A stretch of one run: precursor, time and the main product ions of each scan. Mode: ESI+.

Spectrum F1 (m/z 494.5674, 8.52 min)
(494.5668; 999), (242.2850; 39)

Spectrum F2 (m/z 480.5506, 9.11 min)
(480.5522; 999)

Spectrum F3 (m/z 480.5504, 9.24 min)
(480.5505; 999)

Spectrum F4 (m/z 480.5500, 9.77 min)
(480.5515; 999), (478.5218; 19), (258.2766; 19)

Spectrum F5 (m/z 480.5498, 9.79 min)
(480.5493; 999), (203.0538; 26)

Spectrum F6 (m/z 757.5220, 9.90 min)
(757.5175; 126), (185.0758; 42), (184.0729; 999)

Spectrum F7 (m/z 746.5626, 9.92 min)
(746.5711; 73), (624.4976; 32), (623.4988; 103), (622.4822; 101), (621.4849; 219), (606.5508; 80), (605.5499; 240), (604.5416; 82), (603.5341; 209), (602.5271; 87), (601.5159; 172), (600.5096; 108), (599.5040; 66), (576.5126; 32), (575.5011; 90), (468.2534; 31), (467.2532; 52), (306.2804; 42), (265.2508; 47), (263.2351; 31), (194.9998; 77), (185.0756; 88), (184.0731; 999), (167.0085; 43), (157.1039; 33), (148.9973; 333), (117.0894; 30), (95.0861; 32)

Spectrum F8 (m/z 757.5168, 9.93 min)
(757.5184; 177), (185.0756; 49), (184.0727; 999)

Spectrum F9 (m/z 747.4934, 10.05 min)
(747.4946; 305), (745.4814; 182), (624.5070; 53), (623.5034; 150), (622.4876; 54), (621.4858; 214), (606.5492; 95), (605.5482; 257), (604.5383; 66), (603.5328; 160), (602.5233; 71), (601.5227; 184), (600.5056; 58), (599.5071; 100), (576.5043; 37), (575.5060; 52), (467.2542; 86), (265.2545; 31), (195.0003; 32), (185.0767; 68), (184.0728; 999), (167.0069; 36), (148.9964; 524), (121.1000; 41)

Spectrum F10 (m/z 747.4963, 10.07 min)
(747.4896; 288), (745.4741; 251), (624.4993; 75), (623.5006; 191), (622.4899; 150), (621.4812; 312), (606.5529; 108), (605.5515; 205), (604.5437; 82), (603.5342; 175), (602.5261; 90), (601.5197; 242), (601.4739; 32), (600.5051; 56), (599.5057; 181), (576.5054; 71), (575.4940; 106), (467.2539; 98), (341.3028; 38), (308.2982; 46), (267.2714; 37), (265.2520; 38), (263.2381; 38), (195.0027; 46), (185.0764; 72), (184.0732; 999), (167.0070; 40), (148.9972; 551), (111.1187; 31), (109.1016; 33)

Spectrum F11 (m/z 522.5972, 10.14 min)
(522.5963; 999), (520.5778; 165)

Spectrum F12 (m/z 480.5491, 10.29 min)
(480.5516; 999), (464.5190; 24), (253.0448; 22)

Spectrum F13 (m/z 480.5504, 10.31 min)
(480.5486; 999), (254.2862; 28)

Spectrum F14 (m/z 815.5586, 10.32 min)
(815.5612; 999), (812.6151; 38), (687.6036; 21), (679.4788; 24), (630.5601; 42), (629.5563; 80), (621.4167; 29), (575.5114; 24), (563.3690; 30), (505.3255; 42), (447.2987; 35), (390.2477; 27), (389.2511; 36), (184.0731; 251), (175.1319; 29), (157.1216; 23), (137.1349; 24), (117.0876; 21), (115.0771; 23)

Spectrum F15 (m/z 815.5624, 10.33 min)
(815.5607; 999), (812.6150; 27), (795.5366; 18), (687.6329; 19), (680.4585; 18), (679.4561; 34), (630.5468; 25), (629.5515; 83), (621.4335; 27), (575.5038; 20), (563.3801; 20), (505.3319; 47), (447.2932; 18), (389.2515; 20), (298.2778; 27), (233.1743; 21), (186.1228; 29), (185.0773; 25), (184.0714; 242), (175.1330; 26), (157.1224; 25), (157.1024; 31)

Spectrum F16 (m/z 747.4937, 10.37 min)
(747.4918; 559), (745.4792; 413), (744.4826; 50), (639.5005; 58), (624.5065; 128), (623.5037; 263), (622.4882; 189), (621.4878; 389), (607.5668; 55), (606.5569; 68), (605.5441; 156), (604.5374; 57), (603.5250; 126), (602.5231; 182), (601.5173; 431), (600.5049; 76), (599.5033; 188), (576.5032; 63), (575.5054; 168), (489.2240; 63), (469.2668; 70), (467.2518; 210), (337.2755; 47), (265.2542; 83), (263.2380; 74), (195.0027; 149), (184.0716; 620), (167.0079; 114), (150.0026; 54), (148.9966; 999), (97.1003; 59)

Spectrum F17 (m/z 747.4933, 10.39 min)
(747.4919; 694), (745.4844; 294), (624.5042; 154), (623.4988; 410), (622.4862; 171), (621.4872; 501), (606.5593; 83), (605.5515; 223), (604.5353; 65), (603.5308; 152), (602.5263; 182), (601.5186; 340), (600.5057; 81), (599.5012; 253), (577.5160; 47), (576.5110; 44), (575.5002; 221), (551.5048; 120), (467.2521; 162), (465.2319; 62), (339.2889; 48), (265.2523; 75), (231.0863; 44), (195.0026; 228), (184.0726; 566), (167.0082; 78), (148.9959; 999), (81.0723; 60)

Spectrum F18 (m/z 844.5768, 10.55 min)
(844.5834; 999), (737.4992; 44), (680.4583; 20), (679.4575; 33), (621.4199; 51), (601.5141; 28), (563.3776; 52), (505.3356; 40), (447.2867; 55), (389.2437; 24), (331.2125; 25), (186.1220; 64), (184.0734; 43), (157.1056; 35), (117.0909; 40)

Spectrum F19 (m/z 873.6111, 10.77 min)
(873.6005; 999), (871.4094; 33), (737.5056; 26), (679.4606; 37), (621.4144; 22), (563.3732; 31), (447.2824; 23), (389.2449; 35), (215.1432; 26), (186.1230; 44), (157.1014; 25), (117.0915; 40)

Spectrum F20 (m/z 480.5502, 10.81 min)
(480.5481; 999)

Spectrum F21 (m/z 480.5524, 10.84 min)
(480.5502; 999), (478.5338; 36)

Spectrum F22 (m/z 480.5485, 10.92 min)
(480.5510; 999), (254.2858; 49)

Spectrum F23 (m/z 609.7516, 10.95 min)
(609.7452; 999), (438.2854; 61), (409.2616; 58), (371.2359; 54)

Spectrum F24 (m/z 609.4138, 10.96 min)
(609.4105; 999), (505.3267; 44), (389.2567; 70), (331.2078; 43), (282.3158; 54)

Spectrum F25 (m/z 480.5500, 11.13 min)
(480.5493; 999)

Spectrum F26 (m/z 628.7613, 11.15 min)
(628.7593; 999), (563.3922; 56), (525.3549; 39), (447.2912; 72), (409.2674; 42), (389.2520; 48)

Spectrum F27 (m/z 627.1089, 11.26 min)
(625.0403; 134), (624.0349; 999), (623.0100; 78), (542.0213; 92), (541.0146; 84), (505.3343; 76), (477.9893; 76), (409.2632; 70)

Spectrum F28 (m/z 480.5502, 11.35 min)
(480.5510; 999), (258.2779; 37)

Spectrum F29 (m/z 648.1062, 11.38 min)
(648.1077; 999), (563.3851; 39), (496.8329; 49), (496.3234; 44), (447.2935; 62), (409.2684; 55), (389.2485; 44), (351.2280; 41), (331.2106; 38)

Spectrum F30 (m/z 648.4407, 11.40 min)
(648.4403; 999), (621.4133; 31), (505.3372; 44), (467.8095; 38), (447.2972; 41)

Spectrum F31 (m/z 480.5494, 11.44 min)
(480.5503; 999), (254.2821; 46)

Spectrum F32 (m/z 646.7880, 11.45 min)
(632.4124; 477), (563.3785; 651), (533.3291; 616), (505.3257; 720), (496.3279; 393), (475.2964; 403), (467.3135; 666), (447.2899; 999), (389.2661; 383), (380.2450; 462), (351.2215; 452), (313.1943; 492), (157.1022; 403), (115.9604; 378)

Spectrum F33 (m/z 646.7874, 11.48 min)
(632.7259; 508), (632.4218; 762), (621.4206; 445), (563.3859; 624), (505.3385; 820), (475.2861; 462), (467.3098; 999), (447.2964; 525), (438.2853; 843), (394.2451; 681), (389.2717; 739), (388.3649; 439), (87.0436; 462)

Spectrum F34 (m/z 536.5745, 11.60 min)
(536.5759; 999), (534.5804; 28), (284.2906; 57), (282.2858; 24), (281.2834; 23), (203.0542; 36)

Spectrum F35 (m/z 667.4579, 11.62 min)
(667.4501; 999), (549.4831; 64), (475.2905; 71)

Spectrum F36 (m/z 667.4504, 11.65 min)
(667.4504; 999), (651.7699; 33), (651.4227; 40), (621.4141; 51), (563.3699; 36), (467.3045; 50), (447.2916; 40), (409.2611; 49), (380.2417; 43), (351.2314; 48), (311.2958; 48), (117.0850; 38)

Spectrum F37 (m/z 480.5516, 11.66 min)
(480.5491; 999)

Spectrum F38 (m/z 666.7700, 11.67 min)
(666.7691; 999), (651.4264; 63), (622.0262; 47), (591.3666; 39), (563.3773; 41), (549.4893; 45), (533.3301; 64), (510.3269; 74), (496.3256; 50), (481.3027; 52), (475.2874; 44), (467.8079; 44), (452.2834; 67), (447.3078; 46), (438.2827; 63), (423.2656; 42), (422.7699; 44), (417.2514; 65), (389.2512; 65), (87.0447; 39)

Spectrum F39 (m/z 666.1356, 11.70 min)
(651.4286; 874), (649.4071; 696), (621.4183; 565), (591.3703; 999), (563.3755; 738), (549.4795; 494), (510.5558; 488), (505.3382; 690), (475.2848; 684), (467.3004; 589), (448.2958; 529), (447.2914; 714), (438.7935; 654), (417.2464; 666), (409.7698; 500), (409.2608; 595), (359.2042; 547), (331.2068; 523), (186.1234; 482)

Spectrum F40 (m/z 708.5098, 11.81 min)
(708.5164; 42), (705.7927; 45), (665.4611; 75), (664.4573; 433), (663.4521; 865), (609.3906; 66), (608.3939; 449), (607.3913; 999), (553.3294; 59), (552.3331; 309), (551.3281; 810), (496.2675; 223), (495.2658; 616), (439.2083; 67)

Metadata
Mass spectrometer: maXis
Run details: run type: blank; method: C18 RP-UHPLC positive maXis
Title: GFOP - Food - Plate16 fruit/veg
